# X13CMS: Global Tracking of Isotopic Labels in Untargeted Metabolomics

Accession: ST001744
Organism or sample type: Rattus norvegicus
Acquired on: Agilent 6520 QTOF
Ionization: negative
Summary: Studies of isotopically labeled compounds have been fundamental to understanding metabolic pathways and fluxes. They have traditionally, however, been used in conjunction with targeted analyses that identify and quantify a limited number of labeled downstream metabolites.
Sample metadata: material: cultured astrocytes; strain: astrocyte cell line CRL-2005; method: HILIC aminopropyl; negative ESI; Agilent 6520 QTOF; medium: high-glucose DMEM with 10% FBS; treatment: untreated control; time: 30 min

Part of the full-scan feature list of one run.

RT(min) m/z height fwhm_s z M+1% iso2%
16.04 783.028 3.7e3 64 - - -
16.04 752.010 2.5e3 6 - - -
16.04 942.025 2.4e3 28 - - -
16.04 113.022 2.3e3 9 - - -
16.06 699.025 2.9e3 10 - - -
16.06 860.034 2.7e3 7 - - -
16.06 966.012 2.4e3 14 - - -
16.06 1214.006 2.1e3 13 - - -
16.07 537.013 8.2e3 106 - - -
16.07 586.991 4.4e3 87 - - -
16.07 673.985 3.3e3 14 - - -
16.07 815.516 2.7e3 13 - - -
16.07 884.007 2.6e3 9 - - -
16.07 859.047 2.5e3 8 - - -
16.09 865.031 2.9e3 42 - - -
16.09 458.068 2.2e3 10 - - -
16.12 455.011 7.6e3 95 - - -
16.12 622.069 2.2e3 12 - - -
16.14 701.019 6.9e3 103 - - -
16.14 786.521 2.3e3 6 - - -
16.14 1332.018 2.2e3 7 - - -
16.15 913.013 2.6e3 22 - - -
16.15 859.057 2.5e3 12 - - -
16.15 1179.020 2.3e3 7 - - -
16.15 1322.024 2.3e3 11 - - -
16.15 851.015 2.1e3 6 - - -
16.17 1190.019 2.8e3 83 - - -
16.17 1186.038 2.5e3 24 - - -
16.17 1301.491 2.4e3 8 - - -
16.18 619.016 6.8e3 103 - - -
16.18 974.020 2.7e3 45 - - -
16.18 1261.015 2.4e3 14 - - -
16.18 1564.017 2.1e3 5 - - -
16.20 1167.522 3.1e3 10 - - -
16.20 1183.497 2.6e3 7 - - -
16.20 1308.022 2.4e3 13 - - -
16.20 1211.026 2.2e3 6 - - -
16.21 1055.519 4.3e3 78 - - -
16.21 1068.003 3.7e3 128 - - -
16.21 1424.012 2.8e3 82 - - -
16.21 1617.025 2.5e3 11 - - -
16.21 947.029 2.5e3 17 - - -
16.23 1209.033 3.2e3 58 - - -
16.23 1434.023 2.4e3 6 - - -
16.23 1473.016 2.4e3 13 - - -
16.23 1506.016 2.3e3 13 - - -
16.23 1229.019 2.3e3 17 - - -
16.25 1178.019 5.3e3 83 - - -
16.25 1096.519 4.0e3 72 - - -
16.25 1137.516 3.5e3 12 - - -
16.25 1118.028 2.8e3 52 - - -
16.25 1048.014 2.6e3 23 - - -
16.25 1508.026 2.3e3 8 - - -
16.25 1106.019 2.2e3 17 - - -
16.25 1308.363 2.2e3 15 - - -
16.25 757.001 2.1e3 9 - - -
16.26 1067.002 1.0e4 125 - - -
16.26 1137.017 5.5e3 89 - - -
16.26 973.517 4.0e3 84 - - -
16.26 992.039 3.6e3 79 - - -
16.26 1150.005 2.8e3 109 - - -
16.26 1501.025 2.5e3 16 - - -
16.26 1086.028 2.3e3 15 - - -
16.26 1393.022 2.1e3 14 - - -
16.28 1249.525 3.2e3 19 - - -
16.28 1219.514 3.1e3 21 2 101 -
16.28 1056.020 2.9e3 44 - - -
16.28 1379.021 2.4e3 9 - - -
16.28 1268.028 2.1e3 13 - - -
16.29 1330.026 6.6e3 82 - - -
16.29 1167.023 5.2e3 97 1 44 -
16.29 1301.010 4.7e3 101 - - -
16.29 785.506 4.2e3 131 - - -
16.29 703.003 3.7e3 121 - - -
16.29 1260.520 3.1e3 54 - - -
16.29 1036.023 2.5e3 18 - - -
16.29 1474.023 2.5e3 19 - - -
16.31 1126.035 8.3e3 92 - - -
16.31 1149.001 6.5e3 129 - - -
16.31 797.523 6.1e3 27 - - -
16.31 1085.026 6.0e3 91 - - -
16.31 1014.518 4.1e3 93 - - -
16.31 1453.502 3.0e3 17 - - -
16.31 1293.021 2.3e3 21 - - -
16.31 1209.524 2.3e3 15 - - -
16.31 1145.021 2.1e3 8 - - -
16.32 1372.024 4.5e3 88 - - -
16.32 932.516 4.5e3 96 - - -
16.32 1003.529 4.1e3 78 - - -
16.32 839.023 3.9e3 28 - - -
16.32 1272.018 2.7e3 67 - - -
16.32 768.512 2.7e3 22 - - -
16.32 1188.022 2.5e3 22 - - -
16.32 1301.480 2.4e3 7 - - -
16.32 1181.043 2.2e3 9 - - -
16.34 850.014 7.7e3 88 - - -
16.34 1260.015 4.5e3 96 - - -
16.34 1330.530 4.4e3 90 - - -
16.34 1033.038 3.6e3 74 - - -
16.34 1412.529 3.3e3 17 - - -
16.34 744.503 3.0e3 113 - - -
16.34 1323.018 2.5e3 22 - - -
16.36 891.015 7.2e3 85 - - -
16.36 1166.534 6.9e3 80 - - -
16.36 1154.515 5.4e3 108 - - -
16.36 1289.529 5.2e3 86 2 112 -
16.36 1137.520 3.7e3 56 - - -
16.36 1178.520 3.3e3 56 2 73 -
16.36 1344.027 2.8e3 32 - - -
16.36 1292.030 2.7e3 25 - - -
16.36 1441.514 2.7e3 15 - - -
16.36 673.987 2.5e3 8 - - -
16.36 1281.687 2.4e3 20 3 151 -
16.36 1265.498 2.4e3 16 - - -
16.36 1482.517 2.2e3 12 - - -
16.36 1342.522 2.2e3 5 - - -
16.37 973.016 7.5e3 84 - - -
16.37 838.526 6.7e3 95 - - -
16.37 1412.023 4.9e3 91 - - -
16.37 1371.523 4.1e3 53 - - -
16.37 786.043 3.2e3 22 - - -
16.37 1400.509 2.9e3 81 - - -
16.37 1297.019 2.6e3 36 - - -
16.37 1228.019 2.5e3 30 - - -
16.37 1256.018 2.4e3 25 - - -
16.37 1475.021 2.2e3 5 - - -
16.39 1055.017 6.8e3 85 - - -
16.39 921.023 6.0e3 99 - - -
16.39 1045.035 4.3e3 75 - - -
16.39 1085.528 3.6e3 79 - - -
16.39 1364.020 3.5e3 68 - - -
16.39 1127.033 3.2e3 77 - - -
16.39 1466.019 2.4e3 38 - - -
16.40 809.013 6.4e3 98 - - -
16.40 1248.533 5.9e3 81 - - -
16.40 1360.003 3.7e3 116 - - -
16.40 1454.022 3.6e3 90 - - -
16.40 1352.021 2.8e3 52 - - -
16.40 1331.523 2.6e3 41 - - -
16.40 1494.533 2.6e3 23 - - -
16.40 995.015 2.6e3 38 - - -
16.40 1138.021 2.6e3 33 - - -
16.40 1699.035 2.4e3 8 - - -
16.42 1125.534 8.7e3 79 - - -
16.42 1207.532 6.9e3 77 - - -
16.42 768.012 5.9e3 99 - - -
16.42 891.515 3.9e3 99 - - -
16.42 850.515 3.7e3 69 - - -
16.42 1482.017 3.5e3 67 - - -
16.42 1320.024 3.3e3 77 - - -
16.42 1262.028 3.2e3 57 1 79 -
16.42 1270.016 2.9e3 83 - - -
16.42 1431.018 2.5e3 30 - - -
16.42 1547.016 2.5e3 22 - - -
16.42 1234.693 2.4e3 8 - - -
16.43 879.530 9.9e3 83 1 41 -
16.43 1014.018 7.3e3 83 - - -
16.43 1096.019 6.9e3 75 - - -
16.43 1003.029 6.5e3 76 - - -
16.43 1219.013 5.4e3 97 - - -
16.43 1494.023 4.1e3 85 - - -
16.43 1313.000 3.6e3 112 - - -
16.43 1342.013 3.4e3 88 - - -
16.43 1465.013 3.3e3 74 - - -
16.43 815.513 2.8e3 7 - - -
16.43 1180.032 2.4e3 31 - - -
16.43 1157.529 2.3e3 8 - - -
16.43 1372.510 2.1e3 5 - - -
16.45 1084.534 9.4e3 78 - - -
16.45 1195.011 7.6e3 110 - - -
16.45 1383.012 3.5e3 84 - - -
16.45 975.544 3.3e3 46 - - -
16.45 1576.030 2.9e3 37 - - -
16.45 1210.031 2.7e3 46 - - -
16.45 1482.503 2.6e3 9 - - -
16.45 1036.024 2.4e3 7 - - -
16.45 1316.365 2.4e3 10 - - -
16.45 1238.523 2.3e3 7 - - -
16.45 884.009 2.2e3 8 - - -
16.46 1248.026 8.7e3 88 - - -
16.46 1318.013 5.6e3 107 - - -
16.46 1453.027 5.3e3 98 - - -
16.46 1231.001 4.7e3 123 - - -
16.46 1126.531 3.8e3 66 - - -
16.46 1208.526 3.7e3 70 - - -
16.46 1535.026 3.7e3 87 1 82 -
16.46 1197.033 3.3e3 66 - - -
16.46 1426.023 2.5e3 37 - - -
16.48 1113.012 9.2e3 111 - - -
16.48 727.010 3.6e3 94 - - -
16.48 1016.544 3.4e3 43 - - -
16.48 499.054 3.2e3 49 - - -
16.48 1453.517 3.1e3 11 - - -
16.48 1280.003 2.8e3 91 - - -
16.48 1180.540 2.7e3 11 - - -
16.48 1099.047 2.5e3 11 - - -
16.48 1221.540 2.2e3 20 2 103 -
16.48 1527.025 2.2e3 11 - - -
16.48 1442.526 2.2e3 9 - - -
16.50 1277.517 4.2e3 105 - - -
